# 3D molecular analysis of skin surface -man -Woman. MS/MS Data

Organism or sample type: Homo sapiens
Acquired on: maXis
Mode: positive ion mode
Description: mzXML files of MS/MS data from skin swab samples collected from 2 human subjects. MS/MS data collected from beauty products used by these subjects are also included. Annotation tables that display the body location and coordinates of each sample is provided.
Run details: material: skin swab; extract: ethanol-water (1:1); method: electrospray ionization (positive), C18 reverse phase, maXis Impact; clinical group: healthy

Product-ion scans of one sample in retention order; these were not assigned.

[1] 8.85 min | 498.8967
165.098 165
226.952 999
227.964 237
254.250 139
292.968 155
294.948 190
296.865 221
360.303 129
362.930 211
429.302 149
433.154 180
458.220 149
461.241 118
496.312 201
497.344 170

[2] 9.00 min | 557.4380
204.138 97
218.919 125
226.961 155
228.068 80
253.112 139
352.885 97
352.930 105
365.145 89
420.891 108
488.785 86
538.414 83
551.732 97
552.171 119
554.577 119
554.672 161
554.901 125
555.352 111
557.435 999

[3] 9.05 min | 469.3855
102.041 23
203.056 22
265.973 27
268.987 27
341.294 22
361.344 22
374.383 27
394.993 23
398.843 23
403.316 23
413.079 26
414.079 23
443.338 25
466.016 22
466.324 28
467.284 27
467.706 24
469.387 999

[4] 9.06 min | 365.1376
123.075 85
158.964 172
161.015 80
192.770 53
221.981 61
226.948 259
231.983 61
233.109 67
252.875 71
270.887 55
294.941 90
323.837 75
334.081 58
336.870 66
339.737 67
348.026 61
363.245 133
365.134 999

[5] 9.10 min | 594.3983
158.963 127
410.377 161
415.343 127
422.300 127
475.330 130
552.625 140
555.328 140
564.388 178
569.963 133
571.365 137
591.076 147
591.633 140
591.915 304
592.377 222
592.419 168
592.496 390
592.867 178
594.401 999

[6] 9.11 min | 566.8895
158.962 329
226.951 999
228.134 141
241.102 141
294.930 174
319.051 148
362.926 181
430.913 843
432.836 155
432.910 155
443.271 170
497.376 166
498.906 152
500.895 196
530.390 141
564.390 215
564.892 252
566.888 178

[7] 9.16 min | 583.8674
219.217 616
226.950 700
243.938 716
249.195 932
255.235 882
267.253 666
282.243 683
308.895 766
311.292 716
311.904 733
362.938 633
379.000 999
379.922 649
446.138 616
548.351 849
551.881 749
553.856 932
581.413 866

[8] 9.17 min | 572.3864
109.099 117
158.963 108
181.164 105
226.947 184
255.238 131
294.945 123
437.174 108
460.494 114
507.369 140
551.124 108
569.374 111
569.901 146
570.035 143
570.376 251
570.419 310
570.790 99
570.871 117
572.385 999

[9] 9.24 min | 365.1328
131.835 54
158.964 143
159.968 98
165.836 52
184.885 55
203.848 55
226.950 263
227.954 51
228.950 60
230.002 55
250.160 71
266.996 74
320.869 75
337.718 66
348.178 57
349.338 66
363.185 55
365.134 999

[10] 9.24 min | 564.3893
90.973 109
109.103 99
203.976 125
226.950 425
227.212 109
237.156 99
281.240 109
430.914 487
431.916 109
432.981 113
481.272 106
498.894 224
542.282 132
561.394 290
561.902 102
562.036 161
562.414 172
564.388 999

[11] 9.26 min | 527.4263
223.014 150
226.955 365
294.928 164
327.082 192
412.310 55
431.921 160
462.195 173
471.571 59
480.259 182
499.375 132
510.795 178
523.126 73
524.862 233
525.396 123
525.432 187
525.793 105
527.424 999

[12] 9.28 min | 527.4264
186.020 59
226.946 90
252.878 59
300.366 50
387.078 72
406.435 48
430.912 59
457.353 56
476.172 56
479.299 59
489.973 58
501.481 68
502.310 71
505.389 58
522.575 62
525.044 58
525.316 82
527.426 999

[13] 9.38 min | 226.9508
99.105 179
147.085 173
158.961 999
188.108 370
225.114 302

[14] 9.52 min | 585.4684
158.960 85
226.947 83
273.168 151
313.174 113
362.927 109
379.922 90
446.890 80
449.254 87
518.466 85
537.661 94
541.897 85
561.701 78
582.283 83
582.994 130
583.455 132
583.509 83
583.553 87
585.469 999

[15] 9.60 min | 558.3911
157.121 826
269.243 826
273.701 730
289.132 845
320.232 749
352.899 653
393.981 730
420.861 653
430.899 999
471.475 730
492.849 730
511.686 845
525.332 692
555.412 788
555.843 941
555.901 730
556.049 749
556.402 941

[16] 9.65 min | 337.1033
131.887 117
136.931 144
258.201 137
261.773 203
267.331 125
303.303 82
313.794 101
321.309 164
333.314 129
335.177 172
335.225 98
337.105 999

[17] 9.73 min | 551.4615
142.941 241
188.985 235
200.940 241
256.954 201
298.345 166
313.878 212
337.103 230
362.918 166
413.301 190
438.197 172
548.602 241
548.901 195
549.241 247
549.443 230
549.457 184
549.475 419
549.852 195
551.459 999

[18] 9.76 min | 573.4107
164.113 150
227.200 93
242.932 189
301.206 147
337.144 189
368.851 93
383.835 289
406.399 231
437.191 104
439.153 127
505.421 162
570.048 131
570.490 108
570.739 89
571.066 150
571.394 177
571.903 347
573.411 999

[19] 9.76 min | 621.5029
130.103 250
226.950 263
255.229 250
420.880 391
431.917 290
435.407 236
438.265 209
583.701 297
590.385 344
613.264 209
613.535 324
617.747 385
618.034 257
618.074 364
618.727 257
619.758 391
619.896 317
621.500 999

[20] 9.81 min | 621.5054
141.087 227
181.174 227
268.967 233
277.183 319
280.017 276
284.914 270
336.925 300
352.903 264
494.256 245
585.053 239
598.031 276
603.069 343
609.710 362
618.407 337
618.448 276
619.433 300
619.443 239
621.500 999

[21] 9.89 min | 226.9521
87.903 120
90.979 101
123.057 104
125.971 174
143.960 101
158.964 999
160.006 70
161.010 92
161.971 123
176.123 104
182.899 107
203.045 107
211.034 174
225.058 130
225.138 123

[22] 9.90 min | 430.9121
85.049 67
158.963 140
174.082 58
182.044 75
218.754 66
226.853 77
226.950 999
227.203 66
227.956 99
228.947 61
294.941 119
294.972 66
311.289 63
319.165 80
362.922 88
365.122 74
373.948 77
428.303 72

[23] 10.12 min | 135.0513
92.952 208
98.000 208
101.010 331
112.061 230
114.040 251
115.963 999
116.960 182
117.960 208

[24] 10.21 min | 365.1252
196.781 102
214.918 576
226.952 423
235.135 677
285.152 694
291.968 610
301.361 711
323.354 745
328.975 102
332.853 525
333.362 508
338.879 999
349.268 542
358.900 576
